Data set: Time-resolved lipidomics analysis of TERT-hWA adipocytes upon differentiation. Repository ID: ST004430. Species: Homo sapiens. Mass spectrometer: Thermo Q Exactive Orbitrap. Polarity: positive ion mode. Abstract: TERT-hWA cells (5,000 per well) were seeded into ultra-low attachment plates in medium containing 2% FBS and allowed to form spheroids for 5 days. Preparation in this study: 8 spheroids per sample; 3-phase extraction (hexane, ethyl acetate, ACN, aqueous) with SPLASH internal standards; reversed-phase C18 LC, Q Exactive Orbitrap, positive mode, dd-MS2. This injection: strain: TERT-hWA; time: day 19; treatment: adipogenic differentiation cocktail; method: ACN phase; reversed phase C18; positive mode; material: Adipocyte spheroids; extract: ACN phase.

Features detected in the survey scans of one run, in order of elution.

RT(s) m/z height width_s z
194 348.238 2.8e4 75 -
194 405.264 2.7e4 16 -
194 326.306 2.2e4 16 -
194 296.207 2.1e4 43 -
194 268.155 2.1e4 29 -
197 363.311 1.7e5 11 -
197 289.253 9.4e4 11 -
197 320.280 8.5e4 11 -
197 348.311 6.4e4 19 -
197 259.206 4.2e4 199 -
197 336.290 3.6e4 11 -
197 313.214 3.4e4 43 -
197 301.901 2.4e4 67 -
199 586.310 8.8e4 16 -
199 446.291 3.4e4 13 -
199 273.139 2.9e4 140 -
199 284.207 2.9e4 48 -
199 264.929 2.7e4 37 -
202 550.376 1.8e5 14 -
202 567.356 1.3e5 14 -
202 516.391 1.1e5 11 -
202 687.357 1.1e5 14 -
202 609.341 8.7e4 14 -
202 755.343 6.4e4 11 -
202 649.349 5.0e4 11 -
202 422.348 4.8e4 22 -
202 671.331 4.6e4 11 -
202 555.397 4.3e4 19 -
202 284.222 2.6e4 48 -
205 544.338 1.9e5 14 1
205 529.367 1.7e5 16 -
205 328.358 1.6e5 145 -
205 527.387 8.2e4 14 -
205 390.277 7.3e4 11 -
205 432.369 7.3e4 24 -
205 409.293 5.4e4 16 -
205 393.287 3.1e4 59 -
205 528.437 3.0e4 13 -
205 266.139 2.6e4 33 -
205 336.238 2.2e4 30 -
205 440.386 2.2e4 19 -
207 509.335 1.7e5 11 -
207 450.322 1.1e5 153 -
207 615.488 5.6e4 118 -
207 356.316 4.7e4 38 -
207 273.221 4.3e4 40 -
207 453.341 4.1e4 99 -
207 335.256 2.6e4 19 -
210 486.346 1.4e5 11 -
210 311.256 1.4e5 72 -
210 381.204 1.3e5 11 -
210 531.317 9.6e4 11 -
210 429.262 9.2e4 105 1
210 448.364 7.6e4 11 -
210 335.335 7.2e4 62 -
210 636.424 4.9e4 22 -
210 457.234 3.1e4 75 -
210 390.249 3.1e4 159 -
210 428.374 3.0e4 51 -
213 420.333 1.8e5 14 -
213 472.364 1.1e5 11 -
213 466.411 4.8e4 148 -
213 254.248 4.3e4 14 -
213 252.181 3.0e4 210 -
213 644.833 2.7e4 105 -
213 306.192 2.7e4 51 -
216 422.385 1.1e5 75 -
216 367.225 7.6e4 11 -
216 377.326 6.7e4 97 -
216 346.295 5.3e4 22 -
216 329.361 4.1e4 115 -
216 462.147 3.3e4 99 -
216 374.327 2.6e4 22 -
216 342.337 2.4e4 64 -
216 313.162 2.2e4 51 -
218 517.296 1.9e5 8 -
218 659.288 1.1e5 11 -
218 261.222 2.8e4 113 -
218 391.107 2.1e4 24 -
221 337.235 1.8e5 11 -
221 539.320 5.0e4 14 -
221 411.173 4.7e4 166 -
221 389.269 2.4e4 19 -
221 267.159 2.4e4 19 -
221 392.266 2.0e4 16 -
224 428.338 1.1e5 11 -
224 333.300 1.1e5 97 -
224 456.231 9.4e4 121 -
224 380.280 7.6e4 73 -
224 335.222 6.2e4 99 -
224 420.260 2.8e4 73 -
226 480.346 1.8e5 16 1
226 760.579 8.5e4 11 -
226 440.870 8.4e4 247 -
229 292.864 5.8e4 509 -
229 393.261 5.4e4 21 -
229 378.335 2.7e4 27 -
229 409.315 2.5e4 24 -
229 330.228 2.3e4 16 -
232 716.553 1.0e5 13 -
232 614.333 8.1e4 35 -
232 506.362 4.3e4 13 -
235 539.051 6.0e4 11 -
235 536.803 2.6e4 24 -
237 672.526 1.6e5 13 -
237 482.361 1.1e5 21 -
237 524.376 6.9e4 13 -
237 508.858 6.6e4 282 -
237 418.810 3.8e4 204 -
240 460.364 1.9e5 8 -
240 446.348 1.6e5 8 -
240 464.314 1.1e5 11 -
240 384.311 8.8e4 13 -
240 344.317 7.4e4 11 -
240 508.377 5.6e4 16 -
240 275.237 5.2e4 86 -
240 576.845 4.8e4 218 -
240 498.828 4.8e4 209 -
240 314.233 3.9e4 27 -
240 262.253 3.9e4 215 -
240 566.815 3.7e4 164 -
240 408.920 3.3e4 21 -
240 457.277 3.3e4 13 -
240 659.514 2.9e4 30 -
240 251.001 2.8e4 43 -
240 554.786 2.6e4 27 -
240 309.204 2.4e4 43 -
240 550.844 2.4e4 48 -
243 373.238 1.3e5 8 -
243 425.268 1.1e5 13 -
243 424.898 7.0e4 244 -
243 478.439 6.9e4 11 -
243 408.260 3.7e4 46 -
243 388.255 3.3e4 73 -
243 323.190 2.7e4 48 -
243 261.110 2.7e4 127 -
243 253.143 2.1e4 35 -
245 711.506 1.7e5 8 -
245 447.249 1.1e5 11 -
245 480.354 6.8e4 318 -
248 374.840 4.6e4 354 -
248 369.385 4.0e4 11 -
248 538.800 2.9e4 56 -
248 280.097 2.6e4 78 -
248 776.808 2.5e4 38 -
251 301.293 3.5e4 19 -
251 651.444 3.4e4 11 -
253 430.390 1.2e5 21 -
253 422.348 3.1e4 40 -
253 513.890 2.6e4 35 -
256 389.209 8.9e4 13 -
259 375.067 3.4e4 169 -
259 332.916 2.9e4 59 -
259 335.256 2.9e4 38 -
259 694.833 2.3e4 21 -
261 376.319 1.3e5 16 -
261 399.395 1.2e5 16 -
261 574.375 1.2e5 11 -
261 354.337 1.2e5 16 -
261 371.102 9.7e4 11 -
261 353.305 8.0e4 11 -
261 398.363 6.5e4 16 -
261 504.370 5.9e4 11 -
261 336.326 4.7e4 11 -
261 766.779 3.3e4 48 -
261 372.348 3.3e4 48 -
261 428.374 3.1e4 19 -
261 339.288 2.7e4 19 -
261 285.064 2.7e4 16 -
261 331.203 2.5e4 24 -
261 688.521 2.2e4 30 -
264 356.353 5.8e4 166 -
264 385.379 5.4e4 11 -
264 330.301 5.1e4 201 -
264 486.798 3.3e4 129 -
264 294.264 2.7e4 32 -
267 358.332 9.2e4 110 -
267 427.390 9.1e4 16 -
267 462.147 3.7e4 19 -
267 336.238 3.5e4 51 -
267 328.248 3.2e4 40 -
267 432.799 3.2e4 196 -
267 332.244 3.1e4 40 -
267 293.173 3.1e4 67 -
267 310.223 3.0e4 89 -
267 330.228 2.5e4 27 -
269 485.327 1.7e5 8 -
269 441.301 8.6e4 11 -
269 352.234 4.4e4 107 -
269 420.260 3.7e4 32 -
269 376.234 3.4e4 121 -
269 294.192 2.9e4 35 -
269 422.304 2.7e4 27 -
269 378.213 2.6e4 21 -
272 488.374 5.6e4 13 -
272 391.342 5.3e4 40 -
272 258.170 3.4e4 258 -
272 457.278 2.3e4 19 -
277 425.306 8.2e4 22 -
277 550.388 6.9e4 19 -
277 314.306 2.9e4 37 -
280 546.355 1.8e5 19 1
280 392.374 1.5e5 54 1
280 964.715 9.6e4 11 -
280 552.404 9.5e4 16 -
280 347.316 9.0e4 16 -
280 310.913 3.5e4 59 -
280 276.181 2.6e4 14 -
283 920.689 1.6e5 8 -
283 492.885 4.5e4 234 -
285 482.325 1.9e5 11 -
285 386.327 1.6e5 11 -
285 409.313 1.2e5 13 -
285 353.266 1.2e5 13 -
285 267.121 3.5e4 86 -
285 524.452 2.6e4 27 -
288 303.290 1.7e5 22 -
288 876.663 1.5e5 11 -
288 389.209 1.4e5 11 -
288 325.272 7.0e4 46 -
291 353.248 1.9e5 11 -
291 348.348 1.7e5 54 -
291 429.406 1.4e5 97 -
291 385.235 7.9e4 126 -
291 321.320 4.5e4 56 -
291 385.351 3.8e4 102 -
291 311.295 3.4e4 16 -
291 665.013 2.6e4 11 -
293 548.394 1.4e5 8 3
293 390.196 1.1e5 11 -
293 496.827 3.5e4 207 -
293 340.212 3.4e4 54 -
296 472.379 1.9e5 91 -
296 363.253 1.5e5 121 -
296 791.561 1.2e5 11 2
296 534.387 7.9e4 13 -
296 450.380 4.6e4 99 -
296 309.204 2.8e4 35 -
299 519.044 1.6e5 11 3
299 437.267 1.3e5 13 -
299 416.338 9.5e4 11 -
299 373.070 4.6e4 444 -
299 307.857 3.8e4 191 -
299 442.828 3.6e4 102 -
299 776.807 2.8e4 13 -
301 384.348 1.7e5 89 -
301 769.548 1.6e5 11 2
301 360.851 4.9e4 466 -
301 337.235 3.3e4 43 -
301 480.390 3.1e4 70 -
301 329.157 2.8e4 13 -
301 399.178 2.6e4 24 -
304 504.703 8.9e4 11 -
304 314.342 4.2e4 24 -
304 479.386 4.0e4 46 -
304 560.873 3.3e4 64 -
307 798.587 5.5e4 11 -
307 271.227 5.4e4 214 -
307 406.352 5.3e4 105 -
307 430.409 4.8e4 64 -
307 911.529 4.6e4 24 -
307 684.804 4.1e4 121 -
307 267.121 3.3e4 19 -
307 286.274 3.3e4 35 -
307 360.238 2.8e4 161 -
307 310.223 2.8e4 19 -
310 340.394 1.3e5 27 -
310 927.503 6.5e4 38 1
310 276.119 5.1e4 541 -
310 906.574 3.6e4 22 -
310 934.567 3.2e4 22 -
310 453.861 2.9e4 19 -
312 473.382 7.4e4 64 -
312 444.324 5.5e4 80 -
312 375.067 4.6e4 37 -
312 399.267 4.5e4 46 -
312 273.139 3.6e4 16 -
312 364.257 3.3e4 64 -
312 276.181 3.0e4 24 -
315 290.867 1.7e5 455 -
315 377.269 6.7e4 102 -
315 339.288 4.2e4 35 -
315 252.181 3.4e4 53 -
315 620.776 3.3e4 107 -
315 295.152 3.2e4 56 -
315 285.131 3.2e4 62 -
318 317.305 1.1e5 91 -
318 362.363 9.0e4 94 -
318 538.388 4.9e4 11 -
318 343.285 2.8e4 22 -
320 818.782 3.6e4 35 -
320 295.227 3.3e4 11 -
320 554.786 2.8e4 46 -
323 358.854 1.4e5 495 -
323 420.260 3.7e4 13 -
323 269.175 3.6e4 129 -
323 388.255 3.6e4 21 -
323 427.246 2.8e4 24 -
326 896.797 3.8e4 51 -
326 672.778 3.2e4 21 -
328 698.793 5.8e4 302 -
328 641.838 3.6e4 86 -
328 327.142 3.3e4 19 -
328 309.283 2.7e4 27 -
331 838.839 4.8e4 56 -
331 267.159 3.7e4 51 -
331 385.874 3.6e4 107 -
331 672.526 3.4e4 32 -
334 562.818 8.8e4 313 -
334 413.290 4.5e4 62 -
334 344.207 3.6e4 27 -
334 413.304 3.4e4 29 -
334 651.867 3.0e4 27 -
336 480.426 1.6e5 13 -
336 473.323 6.7e4 86 -
336 819.517 5.7e4 32 -
336 495.834 3.9e4 51 -
339 413.244 6.6e4 62 -
339 391.319 6.0e4 51 -
339 436.383 5.7e4 46 -
339 402.825 4.9e4 299 -
339 502.411 4.5e4 32 -
339 258.207 4.3e4 337 -
339 496.827 4.2e4 11 -
342 479.394 1.1e5 21 -
342 478.353 1.0e5 54 -
342 405.300 9.7e4 54 -
342 798.590 8.8e4 16 -
342 263.082 7.2e4 1162 -
342 416.813 5.6e4 271 -
342 304.212 5.4e4 350 -
342 352.233 5.3e4 280 -
342 301.901 4.8e4 342 -
342 376.233 4.6e4 251 -
342 330.264 3.9e4 123 -
342 262.253 3.7e4 70 -
342 276.181 3.1e4 13 -
342 399.267 2.8e4 16 -
344 310.311 1.6e5 19 -
344 300.217 1.6e5 16 -
344 480.841 8.9e4 347 -
344 364.234 6.9e4 46 -
344 391.251 6.2e4 54 -
344 646.460 6.0e4 22 -
344 392.267 5.9e4 67 -
344 306.191 5.8e4 30 -
344 428.839 5.2e4 321 -
344 524.395 4.9e4 27 -
344 261.149 4.9e4 37 -
344 461.309 4.6e4 46 -
344 348.239 4.6e4 102 -
344 682.363 4.5e4 16 -
344 317.886 4.4e4 315 -
344 436.303 4.3e4 56 -
344 336.238 4.2e4 51 -
344 378.212 4.0e4 40 -
344 404.265 3.9e4 51 -
344 357.300 3.9e4 48 -
344 294.192 3.8e4 123 -
344 288.254 3.2e4 67 -
347 436.400 1.4e5 16 -
347 546.343 1.3e5 51 -
347 546.408 1.3e5 51 1
347 532.392 1.3e5 48 1
347 494.830 1.2e5 318 -
347 484.801 5.2e4 410 -
347 362.327 4.7e4 97 -
347 340.212 3.9e4 16 -
347 278.269 3.8e4 96 -
347 504.322 3.7e4 38 -
347 421.372 3.0e4 35 -
350 461.364 1.6e5 8 2
350 444.405 1.4e5 16 -
350 430.390 1.3e5 14 -
350 458.421 1.2e5 16 -
350 465.299 6.8e4 24 -
350 470.813 4.1e4 260 -
350 276.217 3.7e4 150 -
350 472.489 3.0e4 24 -
350 447.348 3.0e4 30 -
350 273.139 3.0e4 35 -
352 444.369 8.0e4 22 -
352 294.264 3.9e4 243 -
355 401.342 1.4e5 11 -
355 518.376 7.7e4 54 -
355 871.562 6.1e4 48 1
355 583.296 5.5e4 51 -
355 1110.688 4.0e4 11 -
355 327.382 3.1e4 32 -
358 567.322 1.7e5 40 1
358 536.803 5.2e4 267 -
361 519.361 1.5e5 54 -
361 426.842 1.2e5 484 -
361 420.369 1.1e5 67 -
361 427.283 5.3e4 62 -
361 1103.623 4.9e4 11 -
361 376.342 4.0e4 57 -
363 478.411 6.8e4 59 -
363 371.102 4.2e4 59 -
363 300.181 3.9e4 420 -
